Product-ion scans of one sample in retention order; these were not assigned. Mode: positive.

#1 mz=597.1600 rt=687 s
Mass = 527.034,437.019,382.050
Relative intensity = 100,60,10

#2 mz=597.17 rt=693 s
Mass = 527.061,437.026,381.933
Relative intensity = 100,67,4

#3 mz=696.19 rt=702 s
Mass = 626.144,536.125
Relative intensity = 100,55

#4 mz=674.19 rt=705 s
Mass = 605.888,459.008,362.881,311.975,311.358,214.876,197.863
Relative intensity = 80,6,5,100,5,11,4

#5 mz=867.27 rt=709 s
Mass = 849.144,839.089,821.073,690.060,672.002,663.096,637.156,635.188,573.047,404.998
Relative intensity = 47,25,11,24,20,73,100,30,20,7

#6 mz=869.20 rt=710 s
Mass = 851.165,850.106,840.073,665.013,664.041,639.200,638.163,637.224,636.163,574.014
Relative intensity = 45,52,34,23,45,34,100,49,27,23

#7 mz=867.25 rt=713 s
Mass = 849.120,839.026,821.107,690.062,672.082,663.056,637.159,635.152,573.028,461.957
Relative intensity = 41,26,8,22,17,70,100,29,21,11

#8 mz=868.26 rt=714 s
Mass = 849.153,839.103,690.113,672.043,663.103,638.196,637.173,635.254,574.087,573.035
Relative intensity = 51,23,15,17,65,20,100,23,12,24

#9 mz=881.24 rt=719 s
Mass = 863.109,853.095,704.069,686.145,677.116,651.181,649.212,591.054,573.032,461.924
Relative intensity = 46,26,21,18,72,100,28,9,24,8

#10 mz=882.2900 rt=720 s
Mass = 864.100,863.125,853.098,704.096,686.092,677.119,652.197,651.182,649.202,573.053
Relative intensity = 19,37,20,22,13,57,20,100,23,22

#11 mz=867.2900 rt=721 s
Mass = 849.116,839.068,689.990,672.097,663.027,637.143,635.045,573.006,461.823,404.972
Relative intensity = 46,23,19,15,65,100,20,23,10,10

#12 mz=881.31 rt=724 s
Mass = 863.121,853.107,835.159,704.083,686.037,677.101,651.179,649.164,573.004,404.947
Relative intensity = 46,27,9,21,15,57,100,25,17,7

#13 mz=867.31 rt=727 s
Mass = 849.151,839.072,821.029,689.914,671.992,663.070,637.088,635.092,572.944,461.803
Relative intensity = 47,20,12,17,21,66,100,23,24,13

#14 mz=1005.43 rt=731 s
Mass = 988.268,987.281,961.222,906.138,888.194,870.215,844.259,745.199,727.259,724.270
Relative intensity = 16,65,11,20,100,6,13,14,20,8

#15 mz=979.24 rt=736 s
Mass = 962.285,961.235,934.708,861.975,781.034,763.119,719.198,698.036,611.817,403.785
Relative intensity = 7,12,9,9,100,68,9,9,4,6

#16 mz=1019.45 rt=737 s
Mass = 1002.244,1001.265,975.302,920.137,902.182,884.242,858.234,759.281,741.203,738.294
Relative intensity = 16,56,8,20,100,7,12,11,16,6

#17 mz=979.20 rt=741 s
Mass = 880.081,781.105,763.292,756.537,691.429,685.772,679.899,673.212,542.010,419.723
Relative intensity = 14,100,23,15,13,8,8,10,18,8

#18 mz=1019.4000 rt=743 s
Mass = 1002.227,1001.248,975.281,920.112,902.163,888.191,858.186,759.185,741.238,738.256
Relative intensity = 14,66,12,16,100,14,11,15,13,8

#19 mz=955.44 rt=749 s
Mass = 938.274,937.323,857.206,856.171,839.235,838.244,794.288,696.250,695.270,677.268
Relative intensity = 42,57,9,20,49,100,15,7,19,18

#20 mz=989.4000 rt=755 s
Mass = 972.303,971.252,945.240,890.178,872.190,854.287,828.229,729.226,711.254,708.280
Relative intensity = 14,53,9,20,100,9,13,13,17,7

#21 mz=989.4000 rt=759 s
Mass = 972.287,971.285,945.231,890.200,872.201,854.245,828.245,729.233,711.236,708.283
Relative intensity = 14,51,10,18,100,5,11,16,15,6

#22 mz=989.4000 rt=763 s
Mass = 972.254,971.295,945.239,890.107,872.153,854.072,828.203,791.345,729.225,711.204
Relative intensity = 8,62,12,15,100,6,8,7,13,15

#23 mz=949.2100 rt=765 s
Mass = 932.283,788.082,763.829,751.014,735.988,733.255,652.656,569.190,550.895,404.200
Relative intensity = 5,7,6,100,5,44,4,4,5,4

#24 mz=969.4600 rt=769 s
Mass = 952.324,951.339,925.271,870.199,853.224,852.225,838.138,808.337,709.207,691.271
Relative intensity = 46,48,8,22,41,100,9,14,14,18

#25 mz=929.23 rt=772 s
Mass = 731.054,717.019,713.131,531.001,403.970
Relative intensity = 100,7,40,5,14

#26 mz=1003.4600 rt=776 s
Mass = 986.257,985.276,959.279,904.131,886.194,868.213,842.238,805.298,743.213,725.171
Relative intensity = 14,59,10,19,100,6,16,6,15,13

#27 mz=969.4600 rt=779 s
Mass = 952.272,951.365,853.181,852.220,834.153,808.209,709.998,708.903,692.198,691.213
Relative intensity = 57,44,42,100,14,8,8,11,8,17

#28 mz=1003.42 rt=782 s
Mass = 986.182,985.222,959.403,904.140,886.151,842.191,804.959,743.076,725.192,543.183
Relative intensity = 15,53,7,12,100,9,7,12,15,4

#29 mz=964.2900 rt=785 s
Mass = 926.954,784.157,765.974,765.107,750.984,747.970,747.241,692.440,521.694,404.857
Relative intensity = 22,24,63,98,38,53,100,27,36,21

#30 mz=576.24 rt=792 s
Mass = 507.908,506.839,363.833,362.820,335.890,267.944,266.966
Relative intensity = 32,100,4,25,5,6,10

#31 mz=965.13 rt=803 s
Mass = 928.143,897.573,880.447,828.009,767.036,766.024,749.141,743.270,567.025,404.307
Relative intensity = 7,16,9,9,100,11,79,10,7,8

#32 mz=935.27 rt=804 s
Mass = 876.263,719.100,718.354,716.911,663.197,637.119,621.012,583.458,485.978,378.845
Relative intensity = 49,56,27,51,42,100,32,29,28,25

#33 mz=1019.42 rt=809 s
Mass = 1002.252,1001.316,975.251,920.035,902.169,858.254,759.195,741.170
Relative intensity = 11,48,11,11,100,9,13,15

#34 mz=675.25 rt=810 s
Mass = 606.931,606.160,575.078,513.058,363.184,335.321,312.958,311.878,215.022
Relative intensity = 26,33,5,28,5,6,13,100,7

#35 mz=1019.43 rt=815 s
Mass = 1001.319,984.077,983.447,975.333,920.041,902.141,823.208,759.013,752.168,740.971
Relative intensity = 63,5,5,11,32,100,6,27,5,12

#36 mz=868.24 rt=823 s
Mass = 850.167,849.092,839.023,681.004,663.058,638.141,637.092,572.898,502.898,461.869
Relative intensity = 31,24,60,19,90,23,100,50,17,23

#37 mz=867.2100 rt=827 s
Mass = 849.113,839.082,831.208,690.063,663.064,637.081,634.985,617.954,572.360,404.861
Relative intensity = 58,42,16,21,70,100,28,22,29,15

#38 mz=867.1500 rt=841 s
Mass = 849.212,831.030,820.752,689.220,663.121,637.073,634.498,573.055,509.128,378.891
Relative intensity = 64,15,15,13,22,100,15,24,14,18

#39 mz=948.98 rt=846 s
Mass = 880.780,744.682,678.028,663.021,655.059,586.985,559.078,490.703,391.924,390.778
Relative intensity = 47,18,7,6,9,100,6,8,14,14

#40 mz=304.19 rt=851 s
Mass = 212.108,91.094
Relative intensity = 100,26

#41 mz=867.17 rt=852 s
Mass = 839.092,731.011,690.195,687.088,663.064,636.978,591.252,573.084,380.147,374.785
Relative intensity = 54,19,38,17,100,67,18,27,18,17

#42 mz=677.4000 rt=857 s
Mass = 515.282,421.172,365.162
Relative intensity = 100,6,7

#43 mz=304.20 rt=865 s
Mass = 246.079,212.908,212.085,91.048
Relative intensity = 14,12,100,12

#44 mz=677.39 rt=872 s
Mass = 516.065,515.152,260.025
Relative intensity = 16,100,10

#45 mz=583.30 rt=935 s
Mass = 547.055,545.805,542.196,537.022,522.746,515.158,509.849,509.062,361.778,220.900
Relative intensity = 43,7,8,36,10,100,15,8,7,10

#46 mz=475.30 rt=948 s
Mass = 456.868,408.697,382.998,313.073,297.752,220.923
Relative intensity = 24,12,5,100,16,9

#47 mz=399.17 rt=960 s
Mass = 380.759,357.674,298.880,255.898,198.765,172.027
Relative intensity = 5,22,100,5,15,8

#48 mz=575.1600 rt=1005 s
Mass = 506.798,439.814,362.771,267.026
Relative intensity = 100,7,22,14

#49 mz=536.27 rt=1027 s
Mass = 449.788,444.118,417.656,399.310,370.267,346.075,223.230,183.024
Relative intensity = 14,100,13,7,12,4,7,11

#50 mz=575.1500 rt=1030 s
Mass = 529.025,517.802,506.931,402.817,363.004,335.055,267.026,247.149,212.793
Relative intensity = 15,4,100,10,24,6,15,4,32

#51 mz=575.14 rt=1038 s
Mass = 541.745,506.902,449.182,439.494,426.399,364.303,362.800,335.036,294.831,266.962
Relative intensity = 7,100,6,13,6,7,21,8,10,10

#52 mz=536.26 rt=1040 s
Mass = 444.234,411.039,358.961,343.689,332.024,331.072,323.183,316.178,262.125,201.039
Relative intensity = 100,6,15,18,12,11,9,6,6,7

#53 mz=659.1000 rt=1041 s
Mass = 642.260,640.469,638.967,601.169,599.087,499.305,498.294,454.476,378.465
Relative intensity = 10,19,7,100,14,18,9,7,6

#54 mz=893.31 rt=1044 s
Mass = 615.861,614.974,614.152,539.192
Relative intensity = 5,45,15,100

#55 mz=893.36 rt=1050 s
Mass = 616.156,614.979,614.200,540.124,539.212
Relative intensity = 9,53,13,5,100

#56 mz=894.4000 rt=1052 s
Mass = 763.909,615.987,614.927,613.908,541.691,540.186,539.176,538.349
Relative intensity = 4,27,71,14,5,26,100,5

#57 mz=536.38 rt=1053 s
Mass = 444.026,346.164,338.269,321.978,320.260,307.008,304.967,277.185,236.998,215.041
Relative intensity = 100,5,7,7,8,12,10,6,6,9

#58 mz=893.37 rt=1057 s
Mass = 767.793,614.945,613.946,540.264,539.153,345.052
Relative intensity = 8,64,13,13,100,4

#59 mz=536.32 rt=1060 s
Mass = 520.998,455.789,444.070,399.240,398.117,388.225,307.091,279.905,233.215,180.075
Relative intensity = 8,5,100,5,4,6,7,4,5,4

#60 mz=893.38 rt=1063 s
Mass = 846.756,756.348,616.165,614.916,614.038,582.436,540.019,539.146,538.108
Relative intensity = 6,6,4,45,18,9,9,100,7

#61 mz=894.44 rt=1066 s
Mass = 615.957,614.939,613.810,583.081,540.237,539.157
Relative intensity = 41,100,11,5,40,94

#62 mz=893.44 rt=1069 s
Mass = 874.907,831.724,757.399,616.019,615.033,614.176,582.031,540.137,539.180
Relative intensity = 4,4,5,12,50,17,5,11,100

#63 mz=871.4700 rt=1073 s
Mass = 594.174,593.146,592.135,534.119,533.132
Relative intensity = 25,100,15,8,44

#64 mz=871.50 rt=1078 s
Mass = 594.124,593.128,592.083,534.270,533.125
Relative intensity = 28,100,13,14,53

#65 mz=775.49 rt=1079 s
Mass = 519.136,498.079,497.200
Relative intensity = 13,9,100

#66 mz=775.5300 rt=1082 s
Mass = 519.220,498.282,497.277
Relative intensity = 26,5,100

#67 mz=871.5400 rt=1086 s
Mass = 594.049,593.077,592.107,534.120,533.149
Relative intensity = 18,100,14,6,33

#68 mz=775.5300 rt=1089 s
Mass = 519.156,498.151,497.213
Relative intensity = 16,8,100

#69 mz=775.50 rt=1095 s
Mass = 519.148,498.199,497.169
Relative intensity = 31,9,100

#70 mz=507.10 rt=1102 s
Mass = 415.694,398.436,357.953,307.781
Relative intensity = 7,100,5,18

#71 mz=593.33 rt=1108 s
Mass = 534.168,533.139
Relative intensity = 22,100

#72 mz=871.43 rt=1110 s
Mass = 594.159,593.103,592.097,534.055,533.146
Relative intensity = 14,100,17,7,44

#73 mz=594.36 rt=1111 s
Mass = 589.765,548.215,535.005,534.207,533.120,493.003,469.287,460.116,311.146
Relative intensity = 8,8,6,100,4,5,4,7,9

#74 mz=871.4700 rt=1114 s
Mass = 594.150,593.125,592.095,534.142,533.176
Relative intensity = 16,100,14,5,44

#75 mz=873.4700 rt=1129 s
Mass = 595.159,594.189,593.243,535.246,534.195,533.209
Relative intensity = 23,100,76,6,27,16

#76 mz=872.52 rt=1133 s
Mass = 594.207,593.185,592.174,534.207,533.193
Relative intensity = 28,100,11,11,29

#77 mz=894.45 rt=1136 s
Mass = 615.976,614.976,613.987,582.907,540.155,539.185
Relative intensity = 18,100,14,7,25,83

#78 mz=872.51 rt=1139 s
Mass = 594.162,593.176,592.191,534.236,533.230
Relative intensity = 33,100,11,11,30

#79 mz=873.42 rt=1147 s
Mass = 595.213,594.177,593.181,592.090,535.191,534.216,533.252
Relative intensity = 19,100,63,4,6,28,14

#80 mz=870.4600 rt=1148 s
Mass = 838.219,593.140,592.136,548.045,533.167,519.983,519.141
Relative intensity = 5,100,28,8,46,9,5

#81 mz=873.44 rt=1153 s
Mass = 595.124,594.165,593.168,535.224,534.239,533.230
Relative intensity = 23,100,57,7,26,20

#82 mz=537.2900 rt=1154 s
Mass = 521.254,445.158,444.165,443.491,399.131,346.119,326.094
Relative intensity = 6,26,100,9,6,7,10

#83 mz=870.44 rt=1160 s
Mass = 593.150,592.170,591.260,533.156
Relative intensity = 100,21,4,46

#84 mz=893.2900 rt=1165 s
Mass = 614.985,614.045,539.157
Relative intensity = 50,16,100

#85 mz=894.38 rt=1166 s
Mass = 615.971,614.991,614.099,582.740,540.216,539.170
Relative intensity = 17,100,11,5,41,100

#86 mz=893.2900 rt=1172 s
Mass = 614.905,613.938,582.070,539.154
Relative intensity = 33,11,5,100

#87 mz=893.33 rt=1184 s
Mass = 614.952,614.049,539.163
Relative intensity = 60,14,100

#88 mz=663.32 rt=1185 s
Mass = 607.051,551.000
Relative intensity = 100,55

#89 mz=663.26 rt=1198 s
Mass = 607.025,574.872,551.000,495.117
Relative intensity = 100,5,56,12

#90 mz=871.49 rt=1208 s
Mass = 594.174,593.153,592.226,534.203,533.185
Relative intensity = 13,100,18,5,42

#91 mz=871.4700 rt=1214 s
Mass = 594.167,593.145,592.212,534.198,533.187
Relative intensity = 12,100,13,5,38

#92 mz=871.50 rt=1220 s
Mass = 594.154,593.130,592.143,534.141,533.201
Relative intensity = 17,100,16,6,42

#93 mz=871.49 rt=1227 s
Mass = 594.136,593.135,592.148,534.198,533.173
Relative intensity = 14,100,13,5,36

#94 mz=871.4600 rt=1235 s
Mass = 594.152,593.146,592.209,534.177,533.132
Relative intensity = 12,100,17,5,44

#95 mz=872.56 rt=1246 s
Mass = 594.192,593.156,592.196,534.203,533.206
Relative intensity = 33,100,11,14,26

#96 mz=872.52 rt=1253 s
Mass = 594.156,593.127,592.105,534.183,533.193
Relative intensity = 32,100,7,12,27

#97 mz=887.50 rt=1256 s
Mass = 869.125,610.071,609.120,608.003,593.190,591.054,531.250
Relative intensity = 19,5,100,12,6,54,7

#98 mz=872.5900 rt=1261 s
Mass = 594.172,593.166,592.159,534.199,533.185
Relative intensity = 39,100,11,15,26

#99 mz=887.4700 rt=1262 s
Mass = 869.093,610.017,609.076,608.186,594.145,592.938,591.028,533.288,531.144
Relative intensity = 18,8,100,4,4,9,48,5,9

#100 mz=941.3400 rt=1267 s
Mass = 882.121,881.142,859.311,662.922,631.862,630.867,527.161
Relative intensity = 9,100,10,25,5,43,11

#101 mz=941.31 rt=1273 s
Mass = 882.159,881.201,860.381,859.247,663.836,662.949,631.957,630.876,602.801,527.032
Relative intensity = 16,100,6,22,6,51,6,68,13,13

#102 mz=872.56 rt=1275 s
Mass = 594.157,593.158,592.199,534.156,533.200
Relative intensity = 40,100,7,13,25

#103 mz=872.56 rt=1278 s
Mass = 594.157,593.160,592.252,534.190,533.210
Relative intensity = 40,100,9,10,26

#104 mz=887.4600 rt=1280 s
Mass = 868.900,609.088,607.940,606.986,593.101,591.032
Relative intensity = 14,100,8,5,5,36

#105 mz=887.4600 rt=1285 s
Mass = 869.110,609.106,608.081,607.117,591.092,531.172
Relative intensity = 6,100,6,7,42,12

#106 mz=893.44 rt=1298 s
Mass = 615.754,614.968,613.864,540.189,539.133
Relative intensity = 5,68,12,12,100

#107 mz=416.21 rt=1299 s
Mass = 401.150,345.037,337.099,323.972,309.146,265.900,264.769,199.889,176.946,156.057
Relative intensity = 17,21,21,100,28,30,27,20,18,18

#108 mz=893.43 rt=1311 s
Mass = 615.979,614.969,614.262,540.096,539.188,538.021
Relative intensity = 7,75,21,16,100,4

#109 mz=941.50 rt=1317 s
Mass = 882.224,881.184,859.223,664.025,662.990,662.099,559.095,527.132
Relative intensity = 57,100,10,6,44,4,7,7

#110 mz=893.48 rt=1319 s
Mass = 615.851,614.966,613.844,582.605,540.263,539.151
Relative intensity = 10,76,12,4,15,100

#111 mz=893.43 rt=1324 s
Mass = 616.027,615.093,614.446,582.814,540.197,539.171
Relative intensity = 15,45,26,4,10,100

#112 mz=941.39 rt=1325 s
Mass = 882.166,881.193,663.987,662.997,662.302,528.142,527.122
Relative intensity = 57,100,5,29,8,5,4

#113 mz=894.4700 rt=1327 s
Mass = 615.977,614.917,613.924,582.969,540.258,539.199
Relative intensity = 23,100,8,4,36,81

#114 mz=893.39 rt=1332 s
Mass = 615.846,614.954,614.014,570.067,540.287,539.175,538.469
Relative intensity = 5,86,13,5,7,100,7

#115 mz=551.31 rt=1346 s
Mass = 536.076,534.977,459.048,458.039,444.172,413.103,399.954,399.132,254.998,203.046
Relative intensity = 6,7,39,100,6,6,6,5,14,6

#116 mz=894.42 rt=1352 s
Mass = 615.948,614.954,614.030,582.802,540.164,539.188
Relative intensity = 25,100,14,4,24,63

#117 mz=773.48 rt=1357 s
Mass = 517.224,498.238,497.269
Relative intensity = 26,6,100

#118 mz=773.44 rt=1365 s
Mass = 755.048,623.167,534.527,518.115,517.130,498.016,497.169,495.453,493.422,384.138
Relative intensity = 8,11,7,12,16,8,100,11,10,9

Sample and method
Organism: Microcystis aeruginosa
Acquired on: LCQ Classic
Data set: Microcystis aeruginosa
Tags: proteomics
Accession: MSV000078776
